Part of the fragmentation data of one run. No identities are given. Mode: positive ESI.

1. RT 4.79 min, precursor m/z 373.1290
121.061: 6 / 165.089: 100 / 166.092: 13 /
179.066: 5 / 203.067: 12 / 211.057: 6 /
219.059: 7 / 223.055: 38 / 237.113: 7 /
304.008: 7 / 315.112: 9 / 324.057: 8 /
327.144: 8 / 329.129: 6 / 331.070: 6 /
331.145: 19 / 333.054: 10 / 333.130: 10 /
333.204: 7 / 335.070: 7 / 351.059: 6 /
353.113: 9 / 355.045: 6 / 355.112: 57 /
355.146: 14 / 356.118: 15 / 357.130: 30 /
359.146: 22

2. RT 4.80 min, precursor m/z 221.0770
103.052: 28 / 104.060: 12 / 105.064: 7 /
105.069: 7 / 108.054: 7 / 109.063: 6 /
111.143: 5 / 113.962: 6 / 115.049: 15 /
117.068: 8 / 121.061: 23 / 122.070: 16 /
123.040: 7 / 128.060: 6 / 129.070: 5 /
131.048: 19 / 132.055: 45 / 133.064: 12 /
139.035: 7 / 151.074: 17 / 160.049: 91 /
161.056: 100 / 162.061: 8 / 163.036: 6 /
165.067: 24 / 175.073: 12 / 200.194: 6 /
221.076: 14

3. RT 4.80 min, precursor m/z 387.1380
105.068: 10 / 119.084: 20 / 125.022: 26 /
125.059: 14 / 128.060: 11 / 129.069: 20 /
131.083: 9 / 133.062: 21 / 137.057: 9 /
147.078: 49 / 157.062: 18 / 158.063: 9 /
160.049: 17 / 161.058: 36 / 167.069: 66 /
173.055: 10 / 174.064: 14 / 175.074: 49 /
176.076: 12 / 177.050: 12 / 177.059: 9 /
185.058: 12 / 187.074: 78 / 188.078: 17 /
201.052: 53 / 203.068: 100 / 204.071: 16 /
221.078: 13

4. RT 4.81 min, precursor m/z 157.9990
105.065: 2 / 106.991: 100 / 107.012: 2 /
111.078: 1 / 114.972: 2 / 116.980: 2 /
117.066: 2 / 119.030: 1 / 119.086: 1 /
120.024: 6 / 121.005: 2 / 125.002: 20 /
129.123: 1 / 130.005: 4 / 130.013: 2 /
132.060: 5 / 133.066: 1 / 133.099: 2 /
138.029: 3 / 139.018: 1 / 141.955: 1 /
142.082: 1 / 143.037: 2 / 148.017: 3 /
158.002: 21

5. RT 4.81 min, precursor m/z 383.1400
167.068: 16 / 173.059: 6 / 175.073: 7 /
177.055: 7 / 187.073: 14 / 191.067: 5 /
203.069: 51 / 204.076: 11 / 219.064: 32 /
221.080: 66 / 255.100: 5 / 257.116: 4 /
259.095: 3 / 277.104: 4 / 283.096: 3 /
301.105: 31 / 303.084: 54 / 317.100: 9 /
319.115: 14 / 341.097: 4 / 341.132: 3 /
343.116: 23 / 343.153: 3 / 345.096: 43 /
345.165: 4 / 367.116: 4 / 369.131: 12 /
383.144: 100

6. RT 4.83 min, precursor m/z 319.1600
102.035: 21 / 103.056: 6 / 104.063: 6 /
105.071: 17 / 110.022: 22 / 111.021: 9 /
112.019: 6 / 115.056: 8 / 119.087: 8 /
120.024: 11 / 121.067: 7 / 122.073: 8 /
123.082: 12 / 132.058: 21 / 133.064: 21 /
139.039: 6 / 147.080: 7 / 149.062: 12 /
151.077: 99 / 152.079: 11 / 160.054: 90 /
161.061: 100 / 162.064: 13 / 175.077: 42 /
176.080: 6 / 193.088: 18 / 203.072: 6 /
221.084: 13

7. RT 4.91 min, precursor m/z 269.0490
115.055: 67 / 127.056: 35 / 128.063: 100 /
129.069: 54 / 131.052: 6 / 133.029: 10 /
139.056: 34 / 140.060: 7 / 141.073: 8 /
143.051: 16 / 144.057: 9 / 145.064: 32 /
151.043: 9 / 153.068: 12 / 157.064: 20 /
157.068: 8 / 165.073: 17 / 167.049: 6 /
167.084: 6 / 171.046: 29 / 172.046: 7 /
183.083: 8 / 184.055: 6 / 185.061: 43 /
186.065: 8 / 212.049: 5 / 213.056: 49 /
214.057: 14

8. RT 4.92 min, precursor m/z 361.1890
102.014: 3 / 102.034: 7 / 110.021: 6 /
111.019: 3 / 111.039: 2 / 113.966: 2 /
120.024: 5 / 130.008: 2 / 158.003: 2 /
167.071: 2 / 203.073: 2 / 209.083: 6 /
221.083: 100 / 222.085: 12 / 223.088: 4 /
321.021: 7 / 339.031: 2 / 343.083: 2 /
343.114: 3 / 343.125: 3 / 343.156: 7 /
344.124: 2 / 344.160: 2 / 345.168: 2

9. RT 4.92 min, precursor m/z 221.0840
102.035: 10 / 103.055: 19 / 103.059: 8 /
104.063: 16 / 105.070: 40 / 107.050: 6 /
113.964: 18 / 115.056: 22 / 116.057: 9 /
119.051: 7 / 119.088: 13 / 121.066: 29 /
122.072: 9 / 123.083: 31 / 128.063: 17 /
129.074: 7 / 131.051: 21 / 132.059: 73 /
133.063: 13 / 147.081: 9 / 149.060: 7 /
151.079: 20 / 160.054: 80 / 161.061: 100 /
162.065: 7 / 175.076: 18 / 177.055: 8 /
196.003: 6

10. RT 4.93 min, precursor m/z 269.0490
105.069: 9 / 115.054: 100 / 117.068: 8 /
127.054: 25 / 128.062: 89 / 129.070: 93 /
137.024: 10 / 139.055: 38 / 143.048: 33 /
144.056: 13 / 145.066: 59 / 153.070: 8 /
155.085: 14 / 157.063: 30 / 161.057: 11 /
165.068: 11 / 168.058: 13 / 169.063: 8 /
171.044: 45 / 184.052: 10 / 185.061: 55 /
186.064: 13 / 197.061: 10 / 200.045: 8 /
210.067: 16 / 211.075: 10 / 213.056: 41 /
214.061: 15

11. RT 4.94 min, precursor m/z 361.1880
121.067: 5 / 133.066: 4 / 135.082: 3 /
137.061: 2 / 147.081: 6 / 149.061: 10 /
149.099: 2 / 151.077: 16 / 159.082: 2 /
160.053: 3 / 161.061: 16 / 163.075: 6 /
165.094: 3 / 167.069: 3 / 175.077: 14 /
176.080: 3 / 177.056: 2 / 177.093: 4 /
187.076: 2 / 193.088: 26 / 194.088: 2 /
203.072: 15 / 204.076: 2 / 221.083: 100 /
222.086: 12 / 223.098: 16 / 231.106: 2 /
247.021: 2

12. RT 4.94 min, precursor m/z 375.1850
105.072: 10 / 119.087: 4 / 129.070: 2 /
132.059: 2 / 133.068: 18 / 137.061: 2 /
147.081: 6 / 149.063: 4 / 150.068: 2 /
151.077: 11 / 155.088: 4 / 159.082: 4 /
160.054: 41 / 161.061: 100 / 162.065: 9 /
165.093: 2 / 169.102: 2 / 175.079: 24 /
176.080: 2 / 178.065: 7 / 181.105: 7 /
183.119: 3 / 185.061: 5 / 193.084: 2 /
193.091: 2 / 203.072: 14 / 221.084: 36 /
222.086: 8

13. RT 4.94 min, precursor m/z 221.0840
105.072: 1 / 107.090: 1 / 113.961: 1 /
133.067: 2 / 138.972: 1 / 139.963: 1 /
141.960: 11 / 149.030: 1 / 151.081: 2 /
159.082: 1 / 159.966: 1 / 159.974: 1 /
160.055: 2 / 161.061: 2 / 161.068: 2 /
163.078: 1 / 175.077: 2 / 175.153: 1 /
178.065: 1 / 180.988: 1 / 181.092: 1 /
182.962: 2 / 182.989: 2 / 189.072: 1 /
193.088: 4 / 203.076: 1 / 205.087: 1 /
221.085: 100

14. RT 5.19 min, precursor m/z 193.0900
102.015: 1 / 102.035: 2 / 105.071: 3 /
110.021: 2 / 111.021: 2 / 115.056: 1 /
118.066: 1 / 120.025: 1 / 123.081: 1 /
125.987: 1 / 130.009: 1 / 133.066: 7 /
134.069: 1 / 137.097: 13 / 138.103: 1 /
147.082: 1 / 151.076: 1 / 155.975: 1 /
161.061: 4 / 165.071: 1 / 165.092: 27 /
166.095: 3 / 175.079: 1 / 193.088: 100

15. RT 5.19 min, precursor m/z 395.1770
161.099: 13 / 171.083: 14 / 171.119: 13 /
181.103: 20 / 183.120: 17 / 197.135: 22 /
199.151: 17 / 209.098: 29 / 211.115: 22 /
225.131: 57 / 227.110: 21 / 227.146: 28 /
229.126: 36 / 239.109: 25 / 241.126: 45 /
243.141: 60 / 253.126: 100 / 254.130: 21 /
255.140: 26 / 257.121: 17 / 257.158: 21 /
271.137: 64 / 272.140: 15 / 281.121: 20 /
285.152: 36 / 299.132: 41 / 303.163: 14 /
331.160: 41

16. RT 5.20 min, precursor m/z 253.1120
103.056: 21 / 104.060: 5 / 105.072: 100 /
106.075: 13 / 107.051: 13 / 107.087: 6 /
109.067: 5 / 115.055: 12 / 117.070: 4 /
119.054: 3 / 121.067: 4 / 122.075: 65 /
123.080: 13 / 132.060: 7 / 133.067: 21 /
135.082: 3 / 137.099: 39 / 138.101: 5 /
147.081: 4 / 150.068: 9 / 155.087: 5 /
161.064: 4 / 165.077: 3 / 165.093: 7 /
167.088: 7 / 168.096: 3 / 181.103: 4 /
195.084: 6

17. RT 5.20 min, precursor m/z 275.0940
103.054: 18 / 104.063: 8 / 105.071: 100 /
106.080: 7 / 107.087: 12 / 109.066: 15 /
115.057: 20 / 117.070: 7 / 122.075: 23 /
123.079: 7 / 128.066: 19 / 129.070: 19 /
131.049: 9 / 133.065: 15 / 137.100: 21 /
141.072: 13 / 142.077: 8 / 142.083: 11 /
144.065: 7 / 152.065: 12 / 155.086: 8 /
156.093: 8 / 159.082: 7 / 171.084: 16 /
172.092: 7 / 177.072: 10 / 182.074: 7 /
267.315: 7

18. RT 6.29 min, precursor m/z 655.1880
102.034: 4 / 193.048: 9 / 377.067: 15 /
437.085: 7 / 455.098: 100 / 456.099: 21 /
457.103: 8 / 499.097: 4 / 517.107: 8 /
527.097: 7 / 531.123: 10 / 541.107: 9 /
550.131: 4 / 559.125: 16 / 560.134: 4 /
561.135: 9 / 562.138: 4 / 577.133: 21 /
578.133: 11 / 579.115: 31 / 580.125: 4 /
595.148: 21 / 596.148: 13 / 597.157: 7 /
605.126: 16 / 607.143: 8 / 609.140: 5 /
619.146: 9

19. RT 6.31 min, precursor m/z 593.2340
165.056: 3 / 205.085: 3 / 221.083: 3 /
269.083: 6 / 280.071: 2 / 325.145: 4 /
353.141: 17 / 354.141: 4 / 400.129: 3 /
467.147: 4 / 482.175: 2 / 483.190: 4 /
487.140: 14 / 488.148: 3 / 497.193: 3 /
499.104: 2 / 505.151: 100 / 506.154: 37 /
507.156: 9 / 525.194: 51 / 526.195: 17 /
527.195: 4 / 527.213: 3 / 543.203: 31 /
544.208: 15 / 545.208: 4 / 561.212: 13 /
575.233: 4

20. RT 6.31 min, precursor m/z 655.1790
123.044: 14 / 136.063: 8 / 151.040: 21 /
169.050: 11 / 183.065: 20 / 193.050: 14 /
203.071: 11 / 207.069: 8 / 271.021: 9 /
271.031: 15 / 349.075: 14 / 377.069: 100 /
378.070: 24 / 395.080: 17 / 396.084: 9 /
405.056: 11 / 429.099: 7 / 455.097: 44 /
456.098: 10 / 456.109: 11 / 469.096: 8 /
471.107: 10 / 489.118: 10 / 501.124: 13 /
513.114: 8 / 517.114: 13 / 519.125: 10 /
549.144: 10

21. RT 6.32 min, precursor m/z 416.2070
142.078: 17 / 152.059: 21 / 155.082: 23 /
161.057: 48 / 163.038: 51 / 164.041: 20 /
166.071: 33 / 167.083: 31 / 178.078: 20 /
183.078: 18 / 195.078: 40 / 196.081: 24 /
198.066: 46 / 203.068: 37 / 212.079: 44 /
213.086: 43 / 215.069: 44 / 216.075: 30 /
224.078: 30 / 225.050: 19 / 225.086: 22 /
239.069: 45 / 240.070: 44 / 241.083: 100 /
242.089: 47 / 253.049: 23 / 255.061: 34 /
270.083: 39

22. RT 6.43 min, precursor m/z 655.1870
102.034: 32 / 110.019: 25 / 111.019: 32 /
112.017: 16 / 120.022: 15 / 183.063: 13 /
193.048: 16 / 377.064: 43 / 378.065: 9 /
405.059: 12 / 437.086: 11 / 455.096: 100 /
456.097: 22 / 457.104: 9 / 471.092: 9 /
501.113: 12 / 517.110: 16 / 519.129: 8 /
561.138: 21 / 562.141: 9 / 577.132: 16 /
579.150: 26 / 589.137: 11 / 595.144: 21 /
596.146: 14 / 597.158: 21 / 605.127: 13 /
639.168: 12

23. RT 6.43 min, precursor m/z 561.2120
191.074: 3 / 193.084: 4 / 209.080: 4 /
259.135: 8 / 277.141: 4 / 325.142: 11 /
326.151: 4 / 353.141: 13 / 363.145: 19 /
373.133: 3 / 379.176: 3 / 482.176: 4 /
487.138: 5 / 505.109: 4 / 505.152: 100 /
506.154: 31 / 507.207: 3 / 513.201: 3 /
523.093: 4 / 525.196: 60 / 526.198: 25 /
527.205: 7 / 543.205: 76 / 544.208: 31 /
545.177: 3 / 545.217: 10 / 547.255: 60 /
561.216: 93

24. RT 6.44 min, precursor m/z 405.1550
102.013: 13 / 102.032: 79 / 107.013: 13 /
107.048: 13 / 110.020: 36 / 111.020: 100 /
112.016: 27 / 115.053: 17 / 119.084: 14 /
120.020: 16 / 133.065: 12 / 134.072: 18 /
141.069: 14 / 143.083: 21 / 145.061: 17 /
153.069: 12 / 155.083: 22 / 157.100: 16 /
159.077: 16 / 168.091: 13 / 169.098: 16 /
183.077: 26 / 183.115: 12 / 185.095: 14 /
193.097: 15 / 196.089: 14 / 197.091: 17 /
225.127: 22

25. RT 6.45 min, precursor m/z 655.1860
193.050: 9 / 219.064: 6 / 455.092: 53 /
456.095: 18 / 555.091: 6 / 561.133: 11 /
562.136: 7 / 577.130: 25 / 578.133: 10 /
579.143: 27 / 587.122: 6 / 589.133: 8 /
591.139: 9 / 595.141: 26 / 596.139: 8 /
597.155: 8 / 605.120: 18 / 606.132: 8 /
607.135: 6 / 609.149: 10 / 621.158: 19 /
622.152: 5 / 637.136: 7 / 637.153: 23 /
638.152: 11 / 639.165: 100 / 640.168: 39 /
641.172: 9

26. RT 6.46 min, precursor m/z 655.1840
123.043: 31 / 151.039: 26 / 169.049: 17 /
183.066: 26 / 193.050: 39 / 377.064: 100 /
378.065: 22 / 395.073: 23 / 396.081: 11 /
405.059: 14 / 417.055: 14 / 429.093: 11 /
443.105: 11 / 453.099: 12 / 455.092: 17 /
461.084: 11 / 471.106: 36 / 472.115: 13 /
473.116: 13 / 481.086: 15 / 499.100: 54 /
500.103: 23 / 501.103: 11 / 517.109: 29 /
519.123: 15 / 533.137: 16 / 549.139: 17 /
579.148: 17

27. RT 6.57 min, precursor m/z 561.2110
191.069: 1 / 209.080: 1 / 259.131: 5 /
260.135: 1 / 277.141: 1 / 355.153: 1 /
356.154: 1 / 505.146: 13 / 506.150: 4 /
522.085: 1 / 525.191: 2 / 526.195: 1 /
542.177: 1 / 543.173: 1 / 543.197: 4 /
543.222: 1 / 544.196: 1 / 545.215: 11 /
546.217: 4 / 547.219: 1 / 561.210: 100

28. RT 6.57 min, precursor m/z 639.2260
183.066: 4 / 193.049: 8 / 455.097: 7 /
517.116: 8 / 519.133: 4 / 561.141: 33 /
562.141: 10 / 563.119: 37 / 564.120: 8 /
565.121: 4 / 571.125: 4 / 579.152: 22 /
580.155: 8 / 581.129: 100 / 581.160: 5 /
582.131: 30 / 589.133: 45 / 590.140: 14 /
591.114: 52 / 592.115: 14 / 607.144: 6 /
609.124: 16 / 621.159: 39 / 622.160: 16 /
623.142: 22 / 623.179: 4 / 623.212: 6 /
624.146: 7

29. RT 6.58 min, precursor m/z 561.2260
102.033: 49 / 110.019: 39 / 111.020: 53 /
149.058: 28 / 161.059: 70 / 175.075: 21 /
191.068: 28 / 203.069: 100 / 265.084: 19 /
267.064: 57 / 269.078: 32 / 307.130: 18 /
321.112: 29 / 353.137: 65 / 354.140: 17 /
370.118: 52 / 371.124: 32 / 413.102: 18 /
415.114: 21 / 427.117: 20 / 429.094: 21 /
439.151: 20 / 445.124: 23 / 467.144: 24 /
472.113: 19 / 473.120: 49 / 505.147: 86 /
506.151: 35

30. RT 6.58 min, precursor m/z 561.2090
209.080: 1 / 259.130: 3 / 277.141: 1 /
353.132: 1 / 355.152: 2 / 487.140: 1 /
505.147: 12 / 506.151: 3 / 507.153: 1 /
525.189: 3 / 526.193: 1 / 543.200: 4 /
544.201: 2 / 545.215: 5 / 546.217: 1 /
547.246: 1 / 561.210: 100

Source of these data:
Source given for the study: Fungi
Mass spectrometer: Xevo G2-S QTof
Medium: solid medium
Material: fungal culture extract
Extract: ethyl acetate
Method: Xevo G2-S QTof, C18 reverse phase, ESI positive
Dataset: Fungi from Brazilian Amazon -.
Accession: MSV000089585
